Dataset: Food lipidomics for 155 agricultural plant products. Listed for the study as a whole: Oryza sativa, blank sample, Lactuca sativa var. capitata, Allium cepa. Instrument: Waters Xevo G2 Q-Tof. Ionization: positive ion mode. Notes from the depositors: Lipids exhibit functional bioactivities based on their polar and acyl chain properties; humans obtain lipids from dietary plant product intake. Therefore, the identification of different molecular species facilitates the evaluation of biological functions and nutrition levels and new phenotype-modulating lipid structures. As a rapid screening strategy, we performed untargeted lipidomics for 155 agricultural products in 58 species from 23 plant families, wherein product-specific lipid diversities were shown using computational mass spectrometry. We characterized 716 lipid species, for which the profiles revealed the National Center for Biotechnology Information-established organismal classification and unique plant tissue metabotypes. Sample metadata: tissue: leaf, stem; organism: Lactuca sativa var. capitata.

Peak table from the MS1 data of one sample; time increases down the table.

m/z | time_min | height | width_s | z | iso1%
893.5303 | 8.91 | 3.0e2 | 2 | - | -
158.1530 | 8.91 | 2.4e2 | 3 | - | -
647.6576 | 8.91 | 2.4e2 | 3 | - | -
782.5683 | 8.92 | 4.9e2 | 5 | - | -
676.7056 | 8.92 | 3.8e2 | 1 | - | -
756.5527 | 8.92 | 2.6e2 | 3 | 1 | 46
691.6235 | 8.93 | 7.2e2 | 2 | - | -
829.7041 | 8.93 | 6.3e2 | 2 | - | -
392.2880 | 8.93 | 6.0e2 | 5 | - | -
917.8382 | 8.93 | 6.3e2 | 5 | - | -
676.6751 | 8.93 | 4.6e2 | 3 | - | -
198.1570 | 8.93 | 2.4e2 | 2 | - | -
149.0233 | 8.94 | 9.0e2 | 2 | - | -
917.8220 | 8.94 | 6.7e2 | 3 | - | -
881.7438 | 8.94 | 4.1e2 | 3 | - | -
712.4878 | 8.94 | 2.9e2 | 4 | - | -
636.6457 | 8.94 | 6.9e2 | 3 | - | -
954.8169 | 8.94 | 4.1e2 | 2 | - | -
905.8310 | 8.94 | 2.8e2 | 2 | - | -
677.6897 | 8.94 | 2.4e2 | 2 | - | -
953.8306 | 8.94 | 9.9e2 | 2 | - | -
918.8355 | 8.94 | 8.8e2 | 3 | - | -
919.8545 | 8.94 | 4.4e2 | 2 | - | -
984.8097 | 8.94 | 3.4e2 | 2 | - | -
707.6564 | 8.94 | 3.3e2 | 2 | - | -
757.5499 | 8.94 | 2.6e2 | 2 | - | -
872.5735 | 8.95 | 3.1e2 | 2 | - | -
171.1566 | 8.95 | 2.8e2 | 2 | - | -
981.8895 | 8.95 | 2.8e2 | 4 | - | -
981.8422 | 8.95 | 2.7e2 | 2 | 1 | 37
881.7589 | 8.95 | 6.6e2 | 1 | - | -
691.5899 | 8.95 | 4.2e2 | 3 | - | -
942.8396 | 8.95 | 4.0e2 | 2 | - | -
1007.8734 | 8.95 | 3.2e2 | 2 | - | -
171.1465 | 8.95 | 2.9e2 | 1 | - | -
780.5547 | 8.96 | 3.7e2 | 8 | - | -
919.8347 | 8.96 | 3.4e2 | 2 | - | -
183.1476 | 8.96 | 2.7e2 | 4 | - | -
734.6801 | 8.96 | 9.0e2 | 1 | - | -
903.8117 | 8.96 | 6.7e2 | 3 | - | -
190.9601 | 8.96 | 6.5e2 | 3 | - | -
1021.8988 | 8.96 | 5.8e2 | 3 | - | -
993.8357 | 8.96 | 3.8e2 | 1 | - | -
575.4964 | 8.96 | 2.5e2 | 5 | - | -
1022.8091 | 8.97 | 3.2e2 | 4 | - | -
676.6902 | 8.97 | 2.6e2 | 2 | - | -
720.6551 | 8.97 | 9.2e2 | 2 | - | -
170.1299 | 8.97 | 7.9e2 | 9 | - | -
149.9314 | 8.97 | 7.6e2 | 5 | - | -
392.2839 | 8.97 | 6.5e2 | 3 | - | -
983.8259 | 8.97 | 4.6e2 | 2 | - | -
781.4975 | 8.97 | 4.1e2 | 4 | - | -
839.7902 | 8.97 | 3.1e2 | 3 | - | -
1020.8957 | 8.98 | 1.1e3 | 4 | - | -
1019.8735 | 8.98 | 8.8e2 | 3 | - | -
1006.9017 | 8.98 | 4.1e2 | 3 | - | -
697.5886 | 8.98 | 3.8e2 | 4 | - | -
894.5370 | 8.98 | 3.8e2 | 3 | - | -
832.7981 | 8.98 | 2.5e2 | 3 | - | -
279.0890 | 8.98 | 2.3e2 | 5 | - | -
941.8346 | 8.98 | 5.8e2 | 2 | - | -
546.5135 | 8.98 | 4.6e2 | 7 | - | -
881.6257 | 8.98 | 2.6e2 | 2 | 1 | 78
169.1404 | 8.98 | 2.3e2 | 3 | - | -
139.1234 | 8.99 | 5.0e2 | 3 | - | -
893.5282 | 8.99 | 2.9e2 | 5 | - | -
713.5418 | 8.99 | 2.3e2 | 2 | - | -
831.7583 | 9.00 | 7.0e2 | 3 | - | -
981.8671 | 9.00 | 4.9e2 | 6 | - | -
833.8097 | 9.00 | 4.5e2 | 3 | - | -
698.5933 | 9.00 | 3.4e2 | 4 | - | -
783.5054 | 9.00 | 3.4e2 | 8 | - | -
871.5561 | 9.00 | 2.3e2 | 8 | - | -
1021.8492 | 9.01 | 5.7e2 | 5 | - | -
748.6887 | 9.01 | 4.0e2 | 6 | - | -
879.6084 | 9.01 | 3.7e2 | 5 | - | -
1367.2465 | 9.02 | 6.0e2 | 4 | - | -
720.6632 | 9.02 | 5.6e2 | 5 | - | -
762.6644 | 9.02 | 3.9e2 | 4 | - | -
881.6051 | 9.02 | 3.6e2 | 2 | - | -
338.3462 | 9.02 | 2.3e2 | 5 | - | -
395.3718 | 9.03 | 3.3e2 | 5 | - | -
756.5513 | 9.03 | 3.2e2 | 5 | - | -
695.4740 | 9.04 | 2.7e2 | 2 | - | -
707.6525 | 9.04 | 7.2e2 | 6 | - | -
1367.2225 | 9.04 | 5.6e2 | 4 | - | -
1009.9043 | 9.04 | 4.5e2 | 3 | - | -
1021.8079 | 9.04 | 3.4e2 | 3 | - | -
780.5625 | 9.04 | 3.4e2 | 10 | - | -
251.1302 | 9.04 | 2.6e2 | 4 | - | -
1022.9075 | 9.04 | 2.5e2 | 6 | - | -
940.8333 | 9.05 | 9.0e2 | 5 | - | -
546.4996 | 9.05 | 3.7e2 | 3 | - | -
1006.8557 | 9.05 | 3.5e2 | 3 | - | -
733.6760 | 9.05 | 5.6e2 | 1 | - | -
1022.8346 | 9.05 | 5.3e2 | 2 | - | -
183.1495 | 9.05 | 3.1e2 | 1 | - | -
708.6700 | 9.05 | 2.7e2 | 5 | - | -
1007.8789 | 9.06 | 7.8e2 | 4 | 1 | 98
190.9592 | 9.06 | 6.3e2 | 2 | - | -
690.5095 | 9.06 | 3.5e2 | 2 | - | -
881.6230 | 9.06 | 2.6e2 | 2 | - | -
170.1266 | 9.06 | 1.0e3 | 3 | - | -
941.8514 | 9.06 | 4.5e2 | 2 | - | -
1022.8047 | 9.06 | 3.3e2 | 2 | - | -
782.5675 | 9.06 | 2.7e2 | 5 | - | -
188.9617 | 9.07 | 6.8e2 | 2 | - | -
139.1223 | 9.07 | 3.7e2 | 2 | - | -
733.6357 | 9.07 | 2.5e2 | 3 | - | -
149.9351 | 9.07 | 6.9e2 | 5 | - | -
758.5629 | 9.07 | 5.0e2 | 1 | - | -
720.6787 | 9.07 | 4.2e2 | 2 | - | -
994.8889 | 9.07 | 3.9e2 | 2 | - | -
871.5747 | 9.07 | 3.7e2 | 3 | - | -
395.3650 | 9.07 | 3.7e2 | 5 | - | -
1023.8318 | 9.07 | 3.0e2 | 5 | - | -
708.6516 | 9.07 | 2.4e2 | 2 | - | -
714.5315 | 9.07 | 2.3e2 | 2 | - | -
644.6513 | 9.08 | 7.0e2 | 2 | 1 | 26
149.9318 | 9.08 | 6.7e2 | 5 | - | -
1369.2287 | 9.08 | 3.7e2 | 2 | - | -
701.6698 | 9.08 | 2.8e2 | 2 | - | -
147.9300 | 9.08 | 8.6e2 | 4 | - | -
1021.7960 | 9.08 | 5.3e2 | 3 | - | -
688.6958 | 9.08 | 3.3e2 | 2 | - | -
209.0759 | 9.08 | 3.1e2 | 4 | - | -
419.3221 | 9.08 | 2.6e2 | 3 | - | -
943.8427 | 9.09 | 5.3e2 | 4 | - | -
930.8505 | 9.10 | 1.0e3 | 2 | - | -
701.6956 | 9.10 | 4.2e2 | 4 | - | -
751.5431 | 9.10 | 3.8e2 | 2 | - | -
663.6891 | 9.10 | 2.9e2 | 2 | - | -
749.5428 | 9.10 | 2.6e2 | 4 | - | -
968.8682 | 9.11 | 5.1e2 | 3 | - | -
1044.9300 | 9.11 | 3.6e2 | 3 | - | -
688.6842 | 9.11 | 2.9e2 | 3 | - | -
971.9138 | 9.11 | 2.6e2 | 4 | - | -
758.5478 | 9.11 | 2.5e2 | 4 | - | -
969.8567 | 9.12 | 8.1e2 | 5 | 1 | 93
702.7227 | 9.12 | 3.2e2 | 4 | - | -
933.8021 | 9.12 | 2.5e2 | 3 | - | -
996.8848 | 9.13 | 5.6e2 | 2 | - | -
692.6406 | 9.14 | 1.1e3 | 2 | - | -
970.8814 | 9.14 | 5.5e2 | 2 | - | -
409.3865 | 9.14 | 4.8e2 | 3 | - | -
893.5278 | 9.14 | 3.9e2 | 3 | - | -
714.4933 | 9.14 | 3.8e2 | 5 | - | -
854.8016 | 9.14 | 3.3e2 | 4 | - | -
933.7808 | 9.14 | 2.6e2 | 6 | - | -
934.7908 | 9.14 | 2.5e2 | 2 | - | -
662.6821 | 9.15 | 9.5e2 | 2 | - | -
171.1522 | 9.15 | 5.8e2 | 2 | - | -
1022.8298 | 9.15 | 4.3e2 | 3 | - | -
994.8574 | 9.15 | 3.7e2 | 1 | - | -
183.1487 | 9.15 | 3.3e2 | 7 | - | -
869.8055 | 9.15 | 2.9e2 | 2 | - | -
1020.9101 | 9.15 | 9.2e2 | 3 | - | -
1021.7635 | 9.15 | 4.1e2 | 1 | - | -
944.8455 | 9.15 | 2.8e2 | 2 | - | -
392.2884 | 9.15 | 4.4e2 | 6 | - | -
1067.7577 | 9.15 | 3.8e2 | 3 | - | -
714.5141 | 9.15 | 3.5e2 | 2 | - | -
758.5894 | 9.15 | 3.1e2 | 2 | - | -
429.3714 | 9.15 | 3.0e2 | 2 | - | -
1021.8356 | 9.16 | 5.0e2 | 4 | - | -
690.5026 | 9.16 | 4.5e2 | 4 | - | -
1006.8906 | 9.16 | 3.1e2 | 2 | - | -
151.1219 | 9.16 | 2.8e2 | 3 | - | -
916.8472 | 9.16 | 2.4e2 | 2 | - | -
1070.7463 | 9.16 | 5.0e2 | 3 | - | -
833.7437 | 9.16 | 4.2e2 | 2 | - | -
427.3816 | 9.16 | 3.0e2 | 4 | - | -
251.1279 | 9.16 | 2.6e2 | 3 | - | -
409.3760 | 9.17 | 4.2e2 | 4 | - | -
850.7684 | 9.17 | 3.5e2 | 3 | - | -
1068.7616 | 9.17 | 2.5e2 | 1 | - | -
1067.7250 | 9.17 | 4.0e2 | 5 | - | -
943.8607 | 9.17 | 2.9e2 | 2 | - | -
167.0382 | 9.17 | 2.4e2 | 2 | - | -
1022.8788 | 9.18 | 4.7e2 | 3 | - | -
713.4882 | 9.18 | 3.7e2 | 2 | - | -
695.4591 | 9.18 | 3.6e2 | 1 | - | -
870.8123 | 9.18 | 4.2e2 | 3 | - | -
852.7876 | 9.18 | 2.9e2 | 3 | - | -
871.7902 | 9.18 | 2.6e2 | 4 | - | -
994.8656 | 9.18 | 8.0e2 | 3 | - | -
1021.8506 | 9.18 | 6.8e2 | 2 | - | -
1049.9066 | 9.18 | 2.9e2 | 2 | - | -
680.6120 | 9.19 | 5.3e2 | 2 | - | -
716.5097 | 9.19 | 4.4e2 | 2 | - | -
1069.7454 | 9.19 | 5.1e2 | 4 | - | -
955.8332 | 9.19 | 4.0e2 | 2 | - | -
199.1655 | 9.19 | 2.8e2 | 1 | - | -
1068.7332 | 9.20 | 3.9e2 | 3 | - | -
916.8499 | 9.20 | 3.5e2 | 2 | - | -
384.3675 | 9.20 | 3.1e2 | 5 | - | -
409.3913 | 9.20 | 2.4e2 | 2 | - | -
695.6508 | 9.20 | 8.6e2 | 2 | - | -
681.6346 | 9.20 | 3.9e2 | 2 | - | -
995.8592 | 9.21 | 6.3e2 | 3 | - | -
